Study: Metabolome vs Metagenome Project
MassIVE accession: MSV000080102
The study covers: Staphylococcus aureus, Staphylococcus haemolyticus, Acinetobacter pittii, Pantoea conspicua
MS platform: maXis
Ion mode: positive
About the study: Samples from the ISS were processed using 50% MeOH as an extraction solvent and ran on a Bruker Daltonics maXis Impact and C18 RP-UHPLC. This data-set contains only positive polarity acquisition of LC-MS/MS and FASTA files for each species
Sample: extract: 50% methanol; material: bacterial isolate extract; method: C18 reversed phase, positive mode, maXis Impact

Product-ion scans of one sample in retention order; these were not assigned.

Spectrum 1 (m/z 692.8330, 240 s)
peak_mz;Abundance
100.0739;2620
110.0655;3652
120.0743;6367
129.0961;6157
130.0563;3213
136.0667;2734
159.1033;9639
170.0474;4570
183.1411;10000
187.0979;6309
201.1141;8525
207.1044;4282
212.0903;2659
217.0696;3613
227.1642;2830
228.1206;2944
229.1097;3843
231.1003;3193
297.1755;2830
298.1250;5239
298.1716;2676
300.1746;4226
316.1363;2659
332.0891;4856
333.0893;2830
342.1622;3347
389.1971;2715
445.1830;3135
457.1985;3728
500.1765;3328
514.1940;2659
603.2658;3594
613.2529;3079
689.3420;2754
690.3119;3098
690.3534;3020

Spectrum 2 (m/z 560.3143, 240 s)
peak_mz;Abundance
86.0900;1335
120.0743;3582
126.0480;937
129.0934;1201
141.0941;5371
157.1290;1759
169.0882;10000
170.0544;1501
175.1101;1066
183.1399;2554
197.0810;931
211.1333;3337
235.0963;1046
255.0927;937
263.1248;4507
279.1539;2703
280.1573;1194
282.1645;6108
283.1690;1373
313.1100;1893
314.1117;1174
318.1666;1219
326.1885;975
348.1288;1091
348.1717;1438
350.1484;1804
360.1717;4768
361.1748;1759
367.2544;995
445.1817;3262
447.2357;2054
448.1805;1868
449.2097;3364
450.2231;1130
461.2489;2157
558.2571;4082

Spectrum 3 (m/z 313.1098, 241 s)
peak_mz;Abundance
92.0450;1484
108.0386;4241
129.0632;574
130.0585;676
141.0453;914
146.0512;714
154.0536;1305
156.0034;2378
156.0694;10000
157.0008;557
157.0737;1279
168.0722;960
170.0878;1099
173.0486;1943
174.0491;623
180.0693;908
188.0599;734
194.0876;1285
195.0860;710
206.0909;499
209.0682;1917
213.0621;742
218.0098;980
219.0142;542
222.0810;1364
223.0751;626
223.1098;592
227.0823;563
241.0841;980
245.0891;1244
246.0973;531
249.0889;508
295.0920;6416
296.0964;1488
311.0646;508
313.1098;2129

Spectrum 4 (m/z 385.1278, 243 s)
peak_mz;Abundance
127.0297;292
195.0532;4854
196.0564;270
213.0629;6543
214.0647;589
281.0851;7144
282.0890;621
283.0919;196
299.0944;7100
300.0976;567
301.0960;208
385.1271;10000

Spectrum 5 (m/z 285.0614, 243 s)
peak_mz;Abundance
118.0354;547
119.0439;302
121.0237;215
125.0209;328
141.0613;515
142.0613;197
145.0201;213
152.0037;315
158.0638;218
167.0260;295
168.0473;595
169.0558;797
170.0600;319
171.0340;191
185.0513;261
186.0577;345
196.0421;399
197.0493;1081
198.0535;230
213.0433;508
214.0524;572
224.0331;207
225.0433;1971
226.0477;276
229.0745;1875
230.0764;428
241.0356;186
242.0456;4282
243.0478;608
253.0373;445
254.0412;321
257.0706;395
267.0485;192
270.0382;7012
271.0417;1300
285.0614;10000

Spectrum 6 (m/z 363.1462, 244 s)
peak_mz;Abundance
87.0394;10000
88.0421;754
102.0309;713
103.0468;899
105.0494;3022
114.0281;770
120.0723;1060
121.0775;713
129.0935;620
131.0647;1783
132.0406;951
137.0173;729
142.0816;884
142.9885;563
144.0771;558
146.0548;744
147.0568;574
149.0653;2057
155.0624;6221
156.0929;2859
157.0971;537
158.0173;589
173.0723;3716
176.0570;543
188.0590;868
191.0817;1689
191.1377;553
194.0758;537
200.0612;754
216.0363;532
233.1170;703
241.0957;579
243.1000;553
244.0660;543
258.0092;615
345.1661;2284

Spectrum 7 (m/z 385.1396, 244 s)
peak_mz;Abundance
112.0726;1088
127.0326;228
129.0991;138
130.0827;139
172.0931;340
189.1189;490
195.0583;4255
196.0612;480
213.0688;6616
214.0711;439
255.1078;203
281.0930;6611
282.0945;690
299.1034;5371
300.1050;697
301.1078;136
385.1381;10000

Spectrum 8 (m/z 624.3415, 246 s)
peak_mz;Abundance
86.0934;222
102.0511;249
104.0499;276
120.0786;217
129.0984;770
172.1110;474
199.1761;326
201.1187;241
217.1313;1859
218.1340;268
227.1684;399
228.1662;430
229.1481;261
245.1247;1453
245.9264;220
263.1332;547
270.1034;478
288.1116;295
289.9376;262
331.9441;264
351.9533;313
358.2060;476
385.1381;239
387.1779;328
391.2234;241
393.9597;340
413.9663;283
415.9621;205
455.9743;338
457.9704;225
475.9807;384
477.9782;792
539.9922;1754
540.9955;360
558.0035;636
622.0142;10000

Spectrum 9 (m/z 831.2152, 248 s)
peak_mz;Abundance
120.0790;58
125.0679;84
151.0831;64
768.1974;68
785.2008;85
831.2144;10000

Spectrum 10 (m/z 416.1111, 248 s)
peak_mz;Abundance
116.0681;4016
120.0772;6548
262.0833;3796
268.0917;4451
269.0763;4749
273.0892;5459
276.0811;3921
280.0934;4741
282.0901;4438
285.0870;8071
286.0930;5967
287.0876;7554
288.0870;4165
290.0787;4004
294.0919;6665
296.0912;4231
297.0859;4492
299.0844;5312
301.0818;5942
303.0980;4878
306.0924;5483
308.0894;8257
309.0959;4307
313.0809;4028
315.0983;5674
317.0954;7568
320.0881;6055
322.0862;10000
324.0847;4521
329.0943;6528
331.0906;9038
338.0987;5947
340.0957;4243
352.0991;4563
354.0927;5483
361.0978;4937

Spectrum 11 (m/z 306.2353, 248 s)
peak_mz;Abundance
47.0035;1136
91.0509;5918
110.0716;1166
112.1065;2257
116.0184;1151
120.0772;3499
121.0708;1659
128.9610;1211
131.0745;1091
140.0476;1570
145.0954;1091
146.0926;1376
149.0579;1151
152.0640;1420
158.1148;1943
161.8607;1151
183.0702;1211
187.1216;1151
192.0969;2451
193.1019;1136
196.0884;3887
209.1010;1196
214.1762;10000
215.1740;1958
232.0746;1226
239.1044;1181
240.0000;1510
247.1603;1479
248.1037;1136
258.0133;1331
260.1698;1196
263.0757;3379
268.0026;1196
286.0643;1181
298.1746;1106
306.2362;5591

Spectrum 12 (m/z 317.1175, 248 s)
peak_mz;Abundance
84.0829;744
95.0469;1714
96.0770;1140
109.0965;2100
110.0664;1196
112.0728;10000
113.0750;1394
120.0792;1450
120.1007;951
121.0774;1102
129.0981;1488
130.0637;1149
130.0818;1582
131.0327;1111
134.0553;2090
135.0334;772
149.0540;1384
152.0674;1450
159.0284;819
171.1049;923
172.0926;3108
175.0820;895
176.0498;895
178.0595;810
184.0560;753
185.0892;1017
189.1210;1940
191.1254;1224
204.0463;7578
233.0830;763
236.1198;1027
246.0574;1187
257.0742;1243
273.0948;857
292.0720;781
315.1708;932

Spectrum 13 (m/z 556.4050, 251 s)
peak_mz;Abundance
86.0943;1195
110.0695;614
116.0739;768
120.0807;1670
129.1041;686
130.1054;619
132.1050;638
136.0743;701
143.1213;768
170.0635;595
173.1261;523
185.1643;8975
186.1671;816
187.0740;585
199.1855;801
213.1601;10000
214.1645;1282
227.1018;686
233.0694;523
239.2099;513
241.1557;528
245.1875;1190
254.1194;542
263.1293;533
267.2057;528
281.2219;557
285.1324;624
312.2247;2164
313.2287;1113
326.2405;585
344.2521;571
405.1802;547
427.1917;494
446.2214;509
462.2402;494
520.2654;662

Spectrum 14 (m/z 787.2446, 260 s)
peak_mz;Abundance
86.0967;84
101.0700;55
102.0586;57
110.0681;78
120.0809;80
129.1014;75
136.0741;66
151.0881;53
156.0825;60
162.0773;53
166.0904;85
189.0856;70
215.1405;52
229.1541;63
233.1306;61
240.1335;53
244.1272;85
255.0995;118
255.1305;56
299.1192;88
313.1503;54
324.2401;55
365.1187;84
400.2017;62
409.1957;53
481.1643;77
505.2487;56
574.7794;53
578.2590;53
683.2431;53
705.2579;54
723.2346;56
724.2326;53
728.2347;66
785.3276;55
787.2443;10000

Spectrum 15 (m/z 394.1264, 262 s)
peak_mz;Abundance
234.0994;3108
237.1025;3777
238.1083;2754
242.0946;2634
244.0924;3621
246.1005;2484
249.0997;2947
250.0996;2996
251.0996;5142
256.0940;3284
257.1007;2935
260.1040;3870
263.0981;2571
265.0966;6523
266.1029;2590
268.0939;2484
269.1023;2771
270.0889;2778
272.1038;2510
274.1031;9858
277.0973;5732
279.0965;5142
280.1030;3401
281.1102;3677
286.1022;7026
287.1116;2671
288.0994;4600
291.0955;2678
293.0930;2448
300.1003;4663
302.0983;3396
309.1052;10000
316.1111;3071
318.1094;2847
323.1016;4956
332.1065;5693

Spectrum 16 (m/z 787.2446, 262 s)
peak_mz;Abundance
84.0806;70
86.0948;113
120.0780;153
125.0857;96
129.1007;160
132.0651;86
136.0653;71
148.0666;80
151.0878;209
157.1381;87
159.0770;68
169.0973;78
171.1108;95
185.1571;89
197.1278;96
203.0865;68
207.1579;68
216.1003;151
234.1236;74
235.1078;99
242.1602;95
255.1019;142
275.1696;89
299.1203;77
324.1517;92
365.1240;105
410.2618;67
422.2057;81
480.7443;73
538.2766;81
547.9060;70
683.2310;100
684.2371;113
727.2293;85
741.8124;72
787.2435;10000

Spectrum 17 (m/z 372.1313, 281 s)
peak_mz;Abundance
202.0973;3066
209.1074;2505
222.0982;4587
226.1074;2231
228.0978;2725
232.1066;2241
234.0997;2338
235.1042;2522
236.0981;2451
237.1025;2188
238.1080;3892
239.1158;2952
243.1032;2927
246.1062;2512
247.1073;2664
248.0943;2267
249.1021;3384
250.1042;2250
251.1100;2231
252.1104;3708
257.0986;4395
258.1059;4043
259.1116;2708
261.1164;3611
264.1041;2214
266.1049;3252
270.1152;2715
271.0973;4551
275.1115;4016
278.1032;5474
280.1036;7285
282.1170;2671
287.1103;10000
296.1154;3049
301.1038;2539
310.1120;5195

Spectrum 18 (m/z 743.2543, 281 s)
peak_mz;Abundance
84.0441;158
84.0796;112
86.0957;115
120.0786;237
125.0708;193
129.1014;176
136.0725;156
138.0576;116
141.0708;118
151.0880;240
158.1005;129
169.0948;130
171.0793;191
211.1052;155
211.1426;135
215.1349;156
255.0947;256
309.1280;135
354.7959;126
476.6884;121
528.7101;152
548.2315;159
583.5145;116
663.3018;145
671.7300;119
676.9436;115
683.2241;182
688.6420;127
693.6906;133
697.2524;124
698.2643;129
713.7825;116
715.3395;121
725.3756;135
726.2393;173
743.2542;10000

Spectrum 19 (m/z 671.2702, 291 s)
peak_mz;Abundance
113.0555;176
120.0814;382
129.0990;135
130.0691;141
131.0659;125
133.0887;159
136.0703;201
144.0765;170
148.0580;186
152.0604;127
166.0914;182
170.0308;186
177.1131;275
187.0677;175
211.0933;246
212.1051;252
230.1209;130
240.1351;135
265.0527;125
265.1292;124
273.1383;125
310.1041;159
356.2355;124
371.2371;132
390.1994;124
391.1661;138
459.0955;127
504.9135;167
581.2649;136
597.3005;162
598.2394;200
599.2484;235
600.2491;159
628.2944;232
648.8465;132
671.2699;10000

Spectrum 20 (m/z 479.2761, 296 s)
peak_mz;Abundance
120.0774;948
124.0823;492
125.0957;850
132.0649;2463
133.0682;532
136.0741;503
137.0598;757
156.0781;584
161.0665;439
179.9333;411
195.1068;428
209.0623;422
212.1415;411
229.1178;10000
230.1208;1047
234.0683;573
238.1247;521
245.0552;434
251.1626;867
278.1500;439
286.1425;480
286.9784;457
287.1502;451
291.0796;457
296.8791;428
297.1232;787
300.1351;422
305.1392;862
315.1198;445
318.1207;422
332.1232;503
339.0533;439
347.1171;492
364.1547;428
413.1703;451
454.6669;434

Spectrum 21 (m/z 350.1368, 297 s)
peak_mz;Abundance
202.0998;5112
208.0989;3569
209.1064;2935
214.1001;2529
215.1052;2769
221.1035;2021
223.1060;2334
226.1006;2424
228.0978;2153
229.1032;2048
232.1097;6890
235.1041;2700
237.1033;2610
238.1090;5337
239.1178;3120
244.1094;4890
245.1186;4302
246.1091;2218
249.1023;2637
251.1019;1735
253.1134;2191
256.1083;2573
258.1073;7339
262.1197;10000
265.1134;1947
267.1122;3025
268.1200;3835
274.1208;5176
275.1283;2366
279.1145;2998
281.1082;1624
283.1272;1454
286.1212;1390
288.1185;5083
292.1320;1343
297.1242;2903

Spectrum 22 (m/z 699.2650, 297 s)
peak_mz;Abundance
84.0577;101
101.0620;105
102.0530;102
124.0772;266
129.1017;201
143.0739;101
177.1138;108
187.0746;117
207.0583;133
211.1456;140
212.0999;143
213.1608;105
224.1064;120
248.7943;110
254.1883;154
306.0983;103
321.1286;217
329.1404;211
331.1746;139
333.0911;106
401.9055;108
437.2234;116
441.1629;109
509.2468;130
523.0758;106
525.8301;120
568.2806;103
589.7984;106
595.2609;125
639.3260;105
640.2501;238
666.3829;105
684.2206;116
693.3141;112
697.2613;120
699.2641;10000

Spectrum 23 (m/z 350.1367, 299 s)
peak_mz;Abundance
84.0814;2023
143.0826;2292
151.0767;2045
179.0224;2090
193.1036;2112
202.1001;7124
208.0992;5508
214.1000;3079
215.1075;3752
221.1059;2517
222.0952;3303
223.1087;2832
226.1013;5103
227.1067;2247
228.0983;2898
232.1091;9033
235.1102;2764
238.1113;4067
239.1211;2764
244.1088;6694
245.1141;4023
249.0991;5508
251.1052;2090
253.1127;2561
258.1070;10000
260.1244;3259
262.1212;9238
267.1132;3977
268.1227;3887
274.1205;3865
275.1261;2023
281.1174;2180
283.1219;2922
297.1216;5664
298.1241;2135
320.1333;2247

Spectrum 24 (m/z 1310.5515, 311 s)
peak_mz;Abundance
655.2765;10000
656.2793;3789
657.2811;1061

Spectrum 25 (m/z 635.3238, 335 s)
peak_mz;Abundance
86.0634;116
86.0948;240
120.0840;122
129.1066;198
130.0849;111
133.0629;173
151.0764;126
154.0746;110
158.0430;123
187.1125;151
219.0491;127
227.0442;116
257.2271;135
271.2286;213
326.1447;494
335.0384;113
336.3532;108
366.2922;173
397.0617;111
402.1404;111
421.1343;114
423.3499;111
427.8159;113
435.1704;147
443.0937;114
452.1953;111
473.2748;144
474.2607;108
504.1674;133
527.1047;108
595.2805;114
617.2672;161
622.0177;142
632.9831;122
633.4183;132
635.3231;10000

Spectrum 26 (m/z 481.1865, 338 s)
peak_mz;Abundance
129.1027;1954
136.9291;9980
154.9408;6284
155.0137;2095
172.9516;7681
190.9628;2444
192.9584;5063
210.9677;8047
219.9752;3665
228.9796;10000
229.9802;1624
246.9908;2391
279.2288;1605
290.8673;2532
300.0542;2129
303.0096;1885
309.0577;5132
318.0609;3020
318.1564;1727
328.8828;1571
346.0746;1832
346.8846;1675
369.1319;1553
389.1402;3577
398.1395;3787
398.6528;1780
407.1478;6475
407.1969;1693
425.1588;7451
426.1623;2251
435.1572;2095
444.6665;1920
478.3076;1571
479.2924;2617
479.3337;1693
481.1880;3787

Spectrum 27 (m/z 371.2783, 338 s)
peak_mz;Abundance
84.0767;220
94.0623;355
109.0959;229
112.0716;10000
113.0744;1003
126.0876;937
127.0834;235
129.0976;909
130.0817;1659
154.0804;510
171.1062;200
172.0912;2472
189.1174;4561
190.1203;452
282.2675;215
312.2430;523
371.2754;291

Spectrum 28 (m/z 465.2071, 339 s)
peak_mz;Abundance
95.0811;271
97.0963;314
109.0963;389
115.0310;333
120.9612;289
123.1114;366
137.1283;202
176.9870;4312
192.9602;273
194.9973;10000
196.0000;699
210.9599;202
212.9979;233
215.1929;576
235.1627;219
251.0183;291
269.0309;1328
270.0332;310
270.9242;221
271.0583;231
271.2176;9746
272.2208;1854
273.2208;622
290.9290;319
311.2078;878
312.2113;223
373.1000;219
373.1626;2173
374.1650;456
391.1696;1203
392.1743;291
447.1936;581
448.2000;287
463.2997;327
465.2071;5723

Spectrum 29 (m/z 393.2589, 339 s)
peak_mz;Abundance
68.9261;124
105.0637;122
116.0674;117
121.0426;188
133.0989;114
150.0833;347
150.8590;109
153.9733;120
158.9689;116
166.0878;112
172.0895;106
176.0657;117
177.0820;107
193.0891;196
194.0732;1511
195.0767;183
197.7777;125
203.0826;106
204.9652;107
209.1242;177
211.0986;396
226.1271;167
237.1413;144
242.9230;127
246.0718;107
252.9294;132
257.0752;124
270.9078;117
277.1635;120
285.9862;138
299.1683;107
306.1576;125
343.2201;119
376.2939;116
391.4361;116
393.2587;10000

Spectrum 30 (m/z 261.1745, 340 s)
peak_mz;Abundance
82.9739;391
84.9558;347
93.0348;337
107.1120;322
118.0626;337
118.9155;1783
123.1094;466
130.0715;411
132.9852;322
135.9705;357
136.9266;10000
138.9280;431
152.9489;327
154.9378;4551
158.9351;545
162.9359;317
172.0686;317
172.9470;2610
175.9417;327
190.9550;1921
191.0810;342
192.9488;1560
194.9447;327
196.0621;352
199.1409;322
199.9615;421
202.1234;322
210.9621;540
215.0845;367
215.1448;342
227.0787;317
228.9695;2957
229.9747;446
233.0942;327
246.9816;1709
261.1733;550
